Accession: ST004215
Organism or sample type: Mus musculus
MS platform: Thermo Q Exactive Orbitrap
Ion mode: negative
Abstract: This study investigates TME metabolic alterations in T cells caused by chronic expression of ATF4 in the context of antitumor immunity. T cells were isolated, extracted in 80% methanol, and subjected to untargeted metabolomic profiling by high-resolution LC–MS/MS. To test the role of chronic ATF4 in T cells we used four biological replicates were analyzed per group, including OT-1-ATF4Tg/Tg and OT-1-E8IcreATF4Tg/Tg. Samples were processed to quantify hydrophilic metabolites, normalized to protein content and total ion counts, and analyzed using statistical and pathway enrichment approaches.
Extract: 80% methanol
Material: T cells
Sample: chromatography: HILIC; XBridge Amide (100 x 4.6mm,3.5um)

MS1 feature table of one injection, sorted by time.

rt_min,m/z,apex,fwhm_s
8.97,130.0511,5.4e5,13
8.97,215.0327,3.4e5,18
8.97,159.0662,2.1e5,25
8.97,130.1034,1.3e5,7
8.97,217.0297,9.9e4,18
8.97,175.0611,5.8e4,37
8.97,173.0044,4.5e4,47
8.97,189.0766,4.3e4,54
9.00,233.1042,2.8e5,753
9.00,119.0304,8.7e4,22
9.00,156.9841,5.3e4,45
9.00,116.9285,4.1e4,63
9.00,152.0353,4.1e4,117
9.00,128.0187,3.1e4,40
9.03,142.0872,5.6e4,159
9.03,205.0721,5.0e4,75
9.03,163.0149,4.3e4,38
9.03,215.1036,4.1e4,25
9.03,228.1432,3.5e4,73
9.06,221.0665,1.0e5,266
9.06,160.9114,4.5e4,12
9.06,136.0073,4.3e4,22
9.06,303.0833,3.7e4,45
9.06,94.9720,3.4e4,33
9.09,130.0932,5.0e5,13
9.09,86.0250,4.4e4,107
9.09,170.0820,3.8e4,12
9.09,135.0662,3.4e4,20
9.11,101.0243,4.1e5,25
9.11,175.0247,4.0e5,17
9.11,179.0825,5.0e4,100
9.11,157.0139,2.8e4,12
9.14,130.0993,7.2e4,8
9.14,155.0713,3.6e4,17
9.14,169.9917,3.6e4,33
9.14,267.2325,2.7e4,40
9.17,89.0150,1.8e5,37
9.17,212.1039,4.8e4,163
9.17,189.0669,4.3e4,23
9.17,164.0387,3.9e4,47
